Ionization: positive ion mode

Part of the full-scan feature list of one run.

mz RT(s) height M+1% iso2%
617.565 956 3.8e1 - -
549.512 956 3.7e1 - -
706.695 956 2.5e1 - -
468.434 956 2.3e1 - -
483.456 956 1.9e1 - -
534.496 957 6.5e1 - -
563.520 957 4.4e1 - -
407.325 957 3.0e1 - -
815.489 957 1.4e1 - -
129.989 957 1.2e1 - -
589.535 957 3.5e1 - -
464.412 957 1.9e1 - -
634.875 957 1.6e1 - -
717.702 957 1.3e1 - -
522.486 958 6.5e1 - -
630.582 958 6.2e1 - -
600.532 958 4.1e1 - -
523.507 958 4.1e1 - -
814.505 958 4.1e1 - -
583.582 958 3.6e1 - -
651.645 958 3.1e1 - -
675.640 958 2.8e1 - -
702.679 958 2.7e1 56 -
584.604 958 2.7e1 - -
529.400 958 1.7e1 - -
284.910 958 1.3e1 - -
546.499 958 5.7e1 - -
551.526 958 4.2e1 - -
570.584 958 3.2e1 - -
719.700 958 1.3e1 - -
553.536 959 5.2e1 - -
607.584 959 4.7e1 - -
617.577 959 3.8e1 - -
158.965 959 3.5e1 - -
146.983 959 3.3e1 - -
691.680 959 2.2e1 - -
674.641 959 5.0e1 - -
518.455 959 2.4e1 - -
664.659 960 4.6e1 - -
558.501 960 3.7e1 - -
413.256 960 3.4e1 - -
645.610 960 2.9e1 - -
518.463 960 2.5e1 - -
115.961 960 1.5e1 - -
572.516 960 4.0e1 - -
575.526 960 4.0e1 - -
704.695 960 3.4e1 - -
616.386 960 3.1e1 - -
689.658 960 2.0e1 - -
644.591 961 5.3e1 - -
623.620 961 4.3e1 - -
609.612 961 4.1e1 - -
649.400 961 3.8e1 - -
670.615 961 3.6e1 - -
634.413 961 2.6e1 - -
707.705 961 1.9e1 - -
556.463 961 1.7e1 - -
624.635 961 6.0e1 - -
397.282 961 5.8e1 - -
619.579 961 4.9e1 - -
482.455 961 3.8e1 - -
615.394 961 3.8e1 - -
692.681 961 3.4e1 - -
613.526 961 2.4e1 - -
507.474 961 2.2e1 - -
468.445 961 1.9e1 - -
384.340 961 1.8e1 - -
632.390 961 1.2e1 - -
593.571 962 4.9e1 - -
665.379 962 4.9e1 - -
658.608 962 4.7e1 53 -
633.605 962 4.7e1 - -
600.551 962 4.2e1 - -
692.692 962 4.1e1 - -
626.580 962 3.6e1 - -
535.488 962 3.4e1 - -
665.668 962 2.8e1 - -
513.508 962 2.7e1 - -
627.557 962 2.2e1 - -
644.601 962 6.2e1 - -
338.338 962 5.0e1 - -
508.475 962 4.9e1 - -
649.624 962 3.9e1 - -
506.458 962 3.7e1 - -
521.466 962 1.8e1 - -
101.004 962 1.3e1 - -
490.434 962 1.3e1 - -
534.490 963 5.5e1 - -
537.502 963 3.7e1 - -
547.496 963 3.4e1 - -
661.637 963 3.2e1 - -
677.661 963 2.9e1 - -
691.674 963 2.2e1 - -
495.472 963 2.1e1 - -
101.504 963 1.4e1 - -
630.578 963 6.1e1 - -
605.566 963 5.8e1 - -
610.611 963 5.6e1 - -
591.550 963 5.3e1 - -
512.509 963 5.3e1 - -
607.592 963 5.0e1 - -
642.583 963 4.3e1 - -
570.575 963 4.2e1 - -
666.672 963 4.0e1 - -
556.567 963 3.9e1 - -
631.590 963 3.6e1 - -
647.620 963 3.2e1 - -
589.535 963 3.0e1 - -
427.303 963 2.6e1 - -
638.645 964 6.5e1 - -
579.560 964 5.8e1 - -
591.558 964 5.0e1 - -
686.636 964 4.1e1 - -
494.466 964 3.7e1 - -
482.464 964 3.2e1 - -
362.923 964 2.1e1 - -
332.281 964 1.3e1 - -
650.643 965 5.5e1 - -
609.601 965 4.9e1 - -
688.654 965 4.4e1 - -
146.978 965 4.1e1 - -
527.532 965 2.6e1 - -
533.489 965 2.4e1 - -
583.583 965 3.8e1 - -
714.685 965 2.4e1 - -
110.016 965 1.2e1 - -
664.655 966 5.3e1 - -
526.517 966 5.3e1 - -
354.366 966 5.0e1 - -
676.666 966 4.8e1 - -
586.525 966 4.3e1 - -
542.558 966 3.9e1 - -
399.303 966 2.2e1 - -
571.485 966 1.4e1 - -
685.642 966 1.4e1 - -
811.478 966 3.5e1 - -
645.599 966 3.2e1 - -
184.985 967 5.8e1 - -
522.496 967 5.7e1 - -
635.624 967 4.2e1 - -
716.709 967 1.6e1 - -
429.306 967 1.5e1 - -
355.267 967 1.4e1 - -
557.591 967 1.2e1 - -
581.581 967 5.2e1 - -
496.472 967 4.7e1 - -
652.659 967 4.5e1 - -
498.491 967 4.4e1 - -
518.458 967 3.1e1 - -
265.954 967 3.0e1 - -
223.983 967 2.2e1 - -
514.531 967 2.2e1 - -
706.708 967 2.1e1 - -
720.741 967 1.1e1 - -
546.491 968 4.6e1 - -
520.477 968 4.2e1 - -
623.611 968 3.7e1 - -
561.517 968 2.6e1 - -
698.643 968 2.5e1 - -
357.262 968 1.4e1 - -
710.652 968 1.4e1 - -
583.407 968 6.3e1 - -
584.595 968 4.5e1 - -
537.516 968 4.4e1 - -
663.636 968 2.4e1 - -
601.413 969 6.1e1 - -
567.559 969 5.8e1 - -
101.506 969 1.0e1 - -
510.492 969 6.0e1 - -
591.558 969 4.8e1 - -
678.673 969 4.8e1 - -
656.605 969 3.6e1 - -
143.067 969 3.2e1 - -
615.568 969 3.2e1 - -
492.442 969 2.8e1 - -
547.499 969 2.5e1 - -
407.318 969 2.4e1 - -
513.520 969 2.2e1 - -
605.568 970 5.4e1 - -
614.552 970 4.8e1 - -
621.595 970 4.2e1 - -
539.524 970 4.2e1 - -
506.461 970 3.9e1 - -
115.962 970 1.3e1 - -
581.571 970 5.5e1 - -
430.907 970 4.5e1 - -
535.495 970 2.9e1 - -
559.483 970 2.5e1 - -
521.482 970 2.1e1 - -
326.882 970 1.4e1 - -
558.499 971 3.3e1 - -
700.656 971 3.0e1 - -
523.496 971 2.6e1 - -
659.612 971 2.5e1 - -
497.480 971 2.2e1 - -
502.423 971 1.5e1 - -
421.315 971 1.3e1 - -
660.627 971 6.2e1 - -
662.644 971 5.9e1 - -
157.082 971 5.6e1 - -
